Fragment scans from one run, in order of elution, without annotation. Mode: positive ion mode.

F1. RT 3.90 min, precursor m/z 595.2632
mz,intensity
136.0787,175
149.0634,401
163.0399,174
180.1024,161
197.1268,153
223.1109,191
253.1517,330
283.1001,838
307.0977,999
325.1019,553

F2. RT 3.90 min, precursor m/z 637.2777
mz,intensity
120.0840,214
167.0705,299
187.1456,224
215.1385,180
231.0645,325
236.1262,708
253.1544,999
263.1368,665
329.1540,682
357.1490,330

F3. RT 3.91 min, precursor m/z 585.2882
mz,intensity
120.0847,74
122.0636,43
126.0565,49
138.0570,138
148.0406,43
166.0512,999
167.0552,82
295.1642,217
541.2623,65
585.2880,189

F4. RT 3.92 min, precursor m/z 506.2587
mz,intensity
116.0737,59
120.0835,106
136.0791,64
137.0642,47
169.1377,71
213.1594,122
215.1390,49
250.1426,59
263.1410,77
506.2577,999

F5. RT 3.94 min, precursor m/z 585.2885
mz,intensity
116.0734,70
120.0843,85
122.0635,97
138.0578,82
166.0515,999
167.0537,86
251.1374,69
295.1642,258
296.1674,65
585.2900,177

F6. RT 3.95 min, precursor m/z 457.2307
mz,intensity
107.0504,107
126.0936,297
134.0611,131
136.0423,114
144.1036,183
149.0623,92
206.1174,999
207.1227,148
292.1511,216
309.1784,141

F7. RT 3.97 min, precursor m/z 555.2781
mz,intensity
136.0421,999
137.0447,92
221.1299,111
249.1221,56
265.1562,225
266.1555,52
311.1730,37
511.2479,92
553.3321,41
555.2809,111

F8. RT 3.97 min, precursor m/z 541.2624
mz,intensity
86.1019,232
116.0722,175
144.1040,331
166.0531,326
233.1288,179
251.1370,999
252.1401,286
273.1185,259
279.1349,172
541.2641,513

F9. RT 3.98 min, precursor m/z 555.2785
mz,intensity
86.1000,59
136.0423,999
137.0447,65
137.0745,63
180.1020,114
212.1248,63
263.1370,77
265.1554,147
511.2568,105
555.2853,89

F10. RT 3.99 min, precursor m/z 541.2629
mz,intensity
144.1045,125
166.0515,220
233.1229,145
249.1585,175
250.1510,115
251.1375,999
261.1645,124
273.1196,148
299.1380,119
347.1593,130

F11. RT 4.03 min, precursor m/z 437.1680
mz,intensity
316.0591,46
318.0469,61
348.0846,76
349.0703,206
366.0953,71
367.0737,62
378.0952,999
379.1010,254
420.1436,288
421.1473,90

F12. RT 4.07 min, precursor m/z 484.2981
mz,intensity
95.0630,85
110.0751,450
120.0823,89
156.0786,450
175.1216,79
420.2839,169
438.2900,384
466.2870,102
467.2938,75
484.2997,999

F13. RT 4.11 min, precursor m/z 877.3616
mz,intensity
177.0570,78
229.1547,69
231.0676,70
345.1461,108
449.2012,94
473.1901,77
504.2211,79
547.2084,72
584.2745,81
877.3642,999

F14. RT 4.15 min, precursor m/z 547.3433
mz,intensity
110.0760,323
156.0789,920
178.0871,446
178.1234,999
229.1579,122
291.1703,342
291.2035,270
319.1638,180
319.2014,165
528.3386,178

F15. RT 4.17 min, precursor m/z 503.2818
mz,intensity
112.1182,114
116.0741,274
120.0833,216
126.1295,61
169.1362,342
197.1274,92
213.1605,999
214.1629,130
241.1553,195
263.1349,201

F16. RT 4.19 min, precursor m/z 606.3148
mz,intensity
206.1180,999
207.1190,139
263.1385,127
277.1909,495
295.1624,117
359.1644,110
440.2529,601
441.2511,194
458.2614,380
459.2654,140

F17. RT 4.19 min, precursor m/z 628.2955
mz,intensity
177.0574,28
180.1039,42
181.0484,22
206.1179,22
208.0702,27
277.1902,28
299.0974,34
625.2885,23
626.2927,27
628.3002,999

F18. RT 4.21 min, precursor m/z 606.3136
mz,intensity
206.1179,999
207.1217,148
236.1292,81
277.1899,566
278.1925,86
293.1854,68
440.2532,495
441.2481,197
458.2638,311
459.2636,83

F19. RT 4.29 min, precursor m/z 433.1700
mz,intensity
137.0645,58
145.1073,64
170.0619,59
177.0622,60
180.1013,105
182.0850,58
351.1781,74
418.1442,67
419.1527,59
433.1693,999

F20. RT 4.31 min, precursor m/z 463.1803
mz,intensity
120.0844,20
145.0322,37
177.0556,108
178.0592,19
248.1262,32
287.1359,24
447.1513,33
448.1558,31
449.1670,20
463.1796,999

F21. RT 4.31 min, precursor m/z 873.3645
mz,intensity
177.0538,55
426.1767,46
433.1719,796
434.1719,171
441.2036,65
463.1812,999
464.1805,296
465.1964,87
603.2334,68
604.2370,56

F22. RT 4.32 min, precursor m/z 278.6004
mz,intensity
145.0323,365
177.0564,999
178.0609,130
226.0392,125
235.9977,189
237.0080,189
253.0263,199
254.0083,325
255.0185,301
271.0340,152

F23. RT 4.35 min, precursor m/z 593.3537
mz,intensity
187.1444,80
215.1449,56
227.1184,79
343.1656,115
344.1720,315
466.2271,75
467.2411,232
468.2419,185
554.2475,62
591.3181,999

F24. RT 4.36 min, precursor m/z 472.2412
mz,intensity
124.0806,72
137.0605,71
180.0789,109
180.1031,999
181.1048,112
247.0866,100
347.1554,117
351.1789,85
369.1984,82
469.3102,73

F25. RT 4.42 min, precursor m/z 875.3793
mz,intensity
177.0592,24
229.1566,39
244.1294,26
247.0901,23
261.1571,35
489.2863,24
489.3076,27
591.3195,33
593.3411,34
875.3806,999

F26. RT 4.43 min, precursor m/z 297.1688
mz,intensity
107.0518,302
124.0791,647
125.0846,372
126.0930,273
136.0800,420
164.0716,719
211.1249,356
271.1397,356
283.1427,346
285.1577,999

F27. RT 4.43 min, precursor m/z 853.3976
mz,intensity
323.0921,999
422.1547,277
439.1812,481
463.1831,229
559.2438,349
587.2320,924
588.2377,602
589.2502,287
617.2490,724
618.2504,449

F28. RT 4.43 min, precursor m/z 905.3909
mz,intensity
177.0523,13
229.1551,11
313.1575,6
463.1717,8
469.2504,6
489.2942,12
511.2890,16
591.3142,7
593.3304,16
905.3928,999

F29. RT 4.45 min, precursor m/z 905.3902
mz,intensity
303.1789,11
482.2401,14
511.2843,10
515.2797,9
591.3103,15
593.3284,17
594.3276,16
617.2482,15
903.3826,50
905.3915,999

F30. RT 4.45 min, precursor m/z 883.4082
mz,intensity
315.1304,115
323.0901,586
324.0898,98
439.1833,271
493.1955,110
589.2573,199
615.2342,92
617.2452,999
618.2491,400
883.4162,88

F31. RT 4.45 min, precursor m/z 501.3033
mz,intensity
98.1001,126
116.0732,127
132.0811,88
134.0983,242
217.1696,544
228.0481,122
229.1532,115
245.1644,999
246.1674,151
273.1585,303

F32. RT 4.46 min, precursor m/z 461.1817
mz,intensity
116.0754,324
120.0847,999
170.1182,786
198.1133,387
228.0483,398
253.0856,168
263.1361,852
369.0637,211
387.0750,403
461.1805,346

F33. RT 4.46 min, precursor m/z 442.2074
mz,intensity
137.0623,364
177.0563,999
178.0596,246
250.1418,465
265.1550,208
267.1687,394
323.0900,231
353.2445,187
387.0674,346
439.1853,186

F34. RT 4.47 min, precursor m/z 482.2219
mz,intensity
110.0776,544
156.0790,300
188.0724,348
238.1055,716
285.1166,316
301.1580,480
339.1653,310
385.1750,999
398.1994,664
482.2271,769

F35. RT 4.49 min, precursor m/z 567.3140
mz,intensity
116.0716,229
130.0718,93
131.0562,128
216.1367,206
229.1516,111
234.1489,236
311.1738,999
312.1814,135
565.3712,188
567.3221,474

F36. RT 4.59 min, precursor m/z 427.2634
mz,intensity
107.0876,110
133.1061,138
145.0292,120
147.0487,199
177.0585,170
228.0447,148
240.0250,88
250.1391,89
355.2642,93
427.2643,999

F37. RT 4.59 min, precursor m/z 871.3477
mz,intensity
177.0513,104
245.1134,61
257.1866,60
356.2621,54
457.7026,56
464.1909,81
466.1256,54
649.1954,53
869.3633,67
871.3505,999

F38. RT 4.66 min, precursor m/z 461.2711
mz,intensity
133.1034,85
144.1026,143
177.0543,96
185.1305,85
228.0490,132
261.1097,204
369.1903,85
389.2518,999
390.2501,202
461.2670,350

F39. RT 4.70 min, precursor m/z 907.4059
mz,intensity
177.0541,36
261.1590,41
387.2498,36
423.2542,34
479.2666,28
515.2971,28
547.3060,30
641.2398,55
905.3969,77
907.4099,999

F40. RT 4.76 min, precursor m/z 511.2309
mz,intensity
120.0764,89
159.1222,108
184.0744,999
189.1294,119
193.1341,102
355.2702,95
411.2552,164
413.2625,656
414.2614,130
431.2741,158

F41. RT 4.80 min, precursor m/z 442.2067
mz,intensity
137.0615,999
145.0287,122
177.0554,215
178.0581,100
250.1447,193
267.1674,168
351.0867,336
352.0852,132
353.2405,96
439.1877,165

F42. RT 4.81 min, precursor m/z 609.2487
mz,intensity
180.1030,242
411.2158,215
429.2349,439
447.2396,999
448.2342,191
465.2439,230
527.1978,582
545.2073,298
563.2169,628
564.2152,243

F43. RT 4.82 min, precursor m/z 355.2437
mz,intensity
95.0903,182
109.1068,160
119.0919,104
133.1022,141
143.0843,119
159.1197,106
184.2079,440
200.2031,999
202.2167,920
355.2399,360

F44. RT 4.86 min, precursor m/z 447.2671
mz,intensity
93.0733,21
123.0838,31
144.1064,24
151.0765,999
152.0834,21
253.1488,26
347.1873,25

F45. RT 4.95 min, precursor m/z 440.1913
mz,intensity
145.0327,327
175.0395,50
177.0558,999
178.0578,138
241.1550,36
325.1074,57
351.0882,90
355.2604,73
431.2661,53
438.2980,46

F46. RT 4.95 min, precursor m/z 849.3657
mz,intensity
177.0551,999
178.0579,183
355.2638,791
356.2672,273
373.2737,366
431.2737,419
432.2702,187
439.1821,321
703.3394,285
807.9915,257

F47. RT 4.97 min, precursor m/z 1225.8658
mz,intensity
355.2605,110
373.2719,335
374.2746,89
391.2818,277
392.2853,72
409.2932,141
410.2941,34
817.5803,999
818.5844,514
819.5879,127

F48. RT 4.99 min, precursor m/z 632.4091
mz,intensity
161.1379,137
355.2618,999
356.2653,222
373.2715,677
374.2758,87
375.1946,93
391.2856,106
431.2738,474
465.2505,102
632.4099,97

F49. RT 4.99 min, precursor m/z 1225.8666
mz,intensity
355.2615,343
356.2661,53
373.2711,999
374.2748,301
375.2748,54
391.2822,471
392.2857,101
409.2929,124
817.5791,158
818.5847,80

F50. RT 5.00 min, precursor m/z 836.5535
mz,intensity
355.2613,83
373.2703,139
374.2733,25
391.2828,26
426.3215,120
427.3224,34
429.2626,67
431.2736,999
432.2763,154
449.2829,46

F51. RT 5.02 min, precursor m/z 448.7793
mz,intensity
118.0906,928
147.1187,238
159.1193,264
337.2520,342
355.2604,999
356.2723,185
373.2722,207
429.2283,245
446.3437,181
447.2384,982

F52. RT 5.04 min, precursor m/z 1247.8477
mz,intensity
373.2693,50
391.2838,21
429.2570,45
431.2748,999
432.2772,218
433.2793,22
449.2845,40
839.5660,158
840.5653,94
841.5685,42

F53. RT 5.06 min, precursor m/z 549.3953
mz,intensity
175.1177,105
227.1044,93
355.2625,141
443.2090,138
445.2021,120
463.3107,90
531.3702,102
547.3180,90
547.3691,114
549.3943,999

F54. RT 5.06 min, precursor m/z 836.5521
mz,intensity
355.2631,53
373.2717,103
374.2794,33
426.3175,54
429.2594,396
430.2620,77
431.2744,999
432.2796,208
447.2695,79
449.2883,52

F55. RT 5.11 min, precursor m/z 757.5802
mz,intensity
175.0789,92
344.2536,130
355.2633,96
361.2824,933
362.2910,125
363.2904,93
365.3211,100
379.2936,999
380.2969,309
401.2716,135

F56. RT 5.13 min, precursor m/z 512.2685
mz,intensity
153.0630,145
220.1462,171
302.1351,263
367.1788,113
369.2114,426
415.2217,434
416.2205,211
447.2425,164
465.2472,166
512.2678,999

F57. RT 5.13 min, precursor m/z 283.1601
mz,intensity
105.0752,450
145.1056,333
159.1205,398
161.1339,445
201.1658,433
206.1137,722
215.1162,706
224.1240,999
269.1062,401
271.1230,550

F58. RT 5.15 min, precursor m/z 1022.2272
mz,intensity
355.2619,88
373.2716,462
374.2744,113
391.2828,999
392.2857,260
393.2929,51
799.5724,20
817.5807,520
818.5853,276
819.5873,92

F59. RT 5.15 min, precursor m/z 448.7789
mz,intensity
159.1198,148
195.1355,95
337.2473,149
355.2615,676
356.2592,115
373.2681,106
411.2176,87
429.2266,292
430.2328,86
447.2404,999

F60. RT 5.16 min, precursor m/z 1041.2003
mz,intensity
373.2733,210
391.2799,289
632.4121,999
632.9124,834
633.4142,420
633.9189,152
836.5548,783
837.0596,734
837.5621,517
838.0510,140

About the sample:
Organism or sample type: Mus musculus
Acquired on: maXis 4G
Study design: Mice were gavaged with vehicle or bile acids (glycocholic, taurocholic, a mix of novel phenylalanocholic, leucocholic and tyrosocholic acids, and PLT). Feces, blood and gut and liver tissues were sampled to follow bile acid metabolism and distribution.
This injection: extract: methanol-water (7:3); material: feces; time: time point 3; treatment: taurocholic acid gavage
Study: Bile acids gavage experiment
Keywords: bile acids, mice
